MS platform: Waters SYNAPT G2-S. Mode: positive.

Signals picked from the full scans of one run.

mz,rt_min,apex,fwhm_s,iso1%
365.2027,0.23,4.5e3,7,-
495.3445,0.23,2.3e3,8,-
515.4125,0.26,6.6e4,7,42
607.5654,0.26,2.0e4,9,45
579.5343,0.26,1.9e4,9,44
532.4391,0.26,9.4e3,8,-
647.4591,0.26,7.4e3,5,-
539.3974,0.26,6.4e3,9,-
663.4545,0.26,6.1e3,5,-
367.2503,0.26,4.1e3,8,-
552.5051,0.26,3.2e3,8,-
1020.7733,0.26,2.6e3,8,-
338.1838,0.36,2.4e4,11,-
353.1961,0.36,1.5e4,11,-
357.2102,0.36,1.3e4,16,-
354.1940,0.36,1.1e4,14,-
310.1548,0.36,1.1e4,15,-
312.1704,0.36,1.1e4,10,-
351.1712,0.36,7.9e3,14,-
146.9749,0.36,6.9e3,22,-
356.1911,0.36,6.8e3,11,-
299.1270,0.36,6.8e3,14,-
283.1350,0.36,6.2e3,16,-
371.2254,0.36,5.5e3,8,-
343.1930,0.36,5.1e3,20,-
422.1451,0.36,5.0e3,8,-
297.1513,0.36,4.9e3,8,-
459.2407,0.38,3.9e5,10,24
431.2095,0.38,2.5e5,13,24
246.8632,0.38,1.5e5,8,8
113.9645,0.38,1.4e5,14,5
381.1814,0.38,8.9e4,11,26
243.1388,0.38,8.3e4,13,21
451.1319,0.38,7.9e4,9,31
801.3313,0.38,7.7e4,10,53
141.9594,0.38,7.5e4,14,8
337.1834,0.38,6.2e4,11,-
380.2250,0.38,6.2e4,11,25
755.3257,0.38,5.6e4,10,52
413.2353,0.38,5.5e4,10,30
559.1654,0.38,5.2e4,8,33
339.1983,0.38,4.6e4,10,22
387.1684,0.38,4.3e4,15,32
550.6284,0.38,4.2e4,12,41
385.2041,0.38,4.0e4,13,26
531.1342,0.38,3.8e4,7,32
116.9727,0.38,3.7e4,14,-
519.2409,0.38,3.6e4,8,34
159.0813,0.38,3.4e4,13,13
669.4733,0.38,3.1e4,10,52
264.8737,0.38,2.8e4,8,-
743.5111,0.38,2.7e4,10,45
463.2375,0.38,2.6e4,13,29
173.0970,0.38,2.5e4,13,-
347.1772,0.38,2.4e4,14,29
457.2459,0.38,2.3e4,13,-
275.1285,0.38,2.3e4,13,20
337.2534,0.38,2.2e4,31,27
91.0549,0.38,2.1e4,13,-
383.1960,0.38,2.0e4,14,36
771.5428,0.38,2.0e4,10,49
379.1656,0.38,1.9e4,10,27
263.9021,0.38,1.9e4,10,-
522.5972,0.38,1.8e4,13,42
244.8678,0.38,1.8e4,8,-
397.1760,0.38,1.8e4,14,30
641.4431,0.38,1.7e4,13,42
697.5051,0.38,1.7e4,9,39
267.2688,0.38,1.7e4,32,-
435.2057,0.38,1.7e4,13,-
421.2513,0.38,1.7e4,9,-
640.5872,0.38,1.7e4,13,-
429.2145,0.38,1.6e4,13,-
241.1231,0.38,1.6e4,10,-
615.3377,0.38,1.5e4,9,47
118.9682,0.38,1.5e4,14,-
791.4964,0.38,1.5e4,23,57
386.2757,0.38,1.5e4,15,53
378.2096,0.38,1.5e4,14,-
218.8682,0.38,1.4e4,9,-
215.1435,0.38,1.3e4,11,-
408.7884,0.38,1.3e4,9,-
398.2349,0.38,1.3e4,10,-
441.2303,0.38,1.2e4,14,-
232.8842,0.38,1.2e4,10,-
503.2671,0.38,1.2e4,33,-
454.2618,0.38,1.2e4,13,-
355.1942,0.38,1.2e4,14,-
715.4804,0.38,1.1e4,13,-
318.7935,0.38,1.1e4,8,-
290.8893,0.38,1.1e4,11,-
130.9883,0.38,1.1e4,14,-
498.1240,0.38,1.1e4,7,-
399.2198,0.38,1.1e4,9,-
287.8899,0.38,1.1e4,8,-
213.1281,0.38,1.1e4,14,-
413.1290,0.38,1.0e4,14,-
149.0604,0.38,1.0e4,14,-
363.7910,0.38,1.0e4,8,-
526.1553,0.38,1.0e4,7,-
558.1607,0.38,9.7e3,14,-
467.1268,0.38,9.4e3,9,-
543.1929,0.38,9.1e3,14,-
277.1438,0.38,9.0e3,14,-
515.1367,0.38,8.9e3,10,-
202.8730,0.38,8.8e3,8,-
201.8656,0.38,8.6e3,14,-
83.0862,0.38,8.4e3,15,-
557.1700,0.38,8.4e3,5,-
307.1363,0.38,8.3e3,14,-
445.2261,0.38,8.2e3,14,-
250.8596,0.38,8.0e3,8,-
487.2709,0.38,7.8e3,10,-
551.4114,0.38,7.6e3,11,-
377.1639,0.38,7.6e3,10,-
515.1628,0.38,7.3e3,14,-
449.1380,0.38,7.2e3,5,-
695.4904,0.38,7.1e3,15,-
387.2769,0.38,7.0e3,13,-
485.1290,0.38,6.9e3,6,-
111.9691,0.38,6.9e3,15,-
282.8840,0.38,6.9e3,8,-
130.9667,0.38,6.8e3,18,-
465.1116,0.38,6.8e3,7,-
529.1393,0.38,6.7e3,6,-
331.1678,0.38,6.7e3,18,-
172.8627,0.38,6.6e3,6,-
281.1196,0.38,6.6e3,19,-
281.9125,0.38,6.5e3,14,-
114.9572,0.38,6.5e3,16,-
455.2653,0.38,6.1e3,6,-
655.4585,0.38,6.1e3,12,-
668.4658,0.38,5.8e3,16,-
818.3267,0.38,5.7e3,6,-
494.5657,0.38,5.7e3,8,-
183.0814,0.38,5.6e3,7,-
516.1388,0.38,5.5e3,7,-
269.0937,0.38,5.5e3,4,-
236.8789,0.38,5.4e3,8,-
236.8344,0.38,5.4e3,13,-
366.2120,0.38,5.1e3,16,-
250.8943,0.38,5.1e3,6,-
95.0862,0.38,5.0e3,25,-
124.0401,0.38,5.0e3,9,-
491.2096,0.38,4.9e3,4,-
384.2211,0.38,4.9e3,9,-
229.1593,0.40,1.5e6,13,15
147.0814,0.40,1.3e6,13,9
351.2074,0.40,5.8e5,13,24
341.3056,0.40,2.2e5,34,23
227.1438,0.40,1.9e5,13,18
313.2743,0.40,1.5e5,19,21
349.1916,0.40,1.4e5,14,26
161.0970,0.40,1.3e5,13,12
127.9802,0.40,1.1e5,13,7
365.1866,0.40,9.8e4,14,27
97.9695,0.40,8.6e4,13,-
393.1366,0.40,8.4e4,9,24
123.0561,0.40,5.6e4,13,-
315.1937,0.40,5.5e4,14,20
367.2017,0.40,5.1e4,14,34
363.1709,0.40,4.2e4,10,28
132.0575,0.40,3.9e4,13,-
245.1543,0.40,3.7e4,10,18
259.1334,0.40,3.5e4,10,24
115.0550,0.40,2.9e4,13,-
299.2950,0.40,2.8e4,34,-
458.2344,0.40,2.8e4,23,-
131.0499,0.40,2.6e4,13,-
419.1579,0.40,2.4e4,16,28
415.2123,0.40,2.4e4,15,34
171.0814,0.40,2.2e4,13,-
399.1913,0.40,2.2e4,14,25
637.3053,0.40,2.0e4,29,41
271.2637,0.40,2.0e4,21,23
98.9621,0.40,2.0e4,13,-
257.1179,0.40,1.8e4,10,29
393.2195,0.40,1.6e4,14,27
187.1125,0.40,1.6e4,13,-
135.0560,0.40,1.5e4,14,-
413.1997,0.40,1.5e4,13,-
119.0863,0.40,1.4e4,15,-
225.1282,0.40,1.4e4,13,-
553.2665,0.40,1.3e4,8,72
242.1547,0.40,1.2e4,9,-
405.1791,0.40,1.2e4,16,-
145.0653,0.40,1.1e4,13,-
139.9887,0.40,1.1e4,13,-
435.1589,0.40,1.0e4,10,-
185.0968,0.40,1.0e4,13,-
426.2305,0.40,9.4e3,11,-
199.1124,0.40,9.4e3,14,-
133.0633,0.40,9.2e3,8,-
100.9575,0.40,9.0e3,14,-
144.0578,0.40,8.9e3,13,-
373.2614,0.40,8.9e3,13,-
146.0731,0.40,8.7e3,13,-
403.2142,0.40,8.5e3,13,-
291.1961,0.40,8.4e3,13,-
110.0608,0.40,8.0e3,13,-
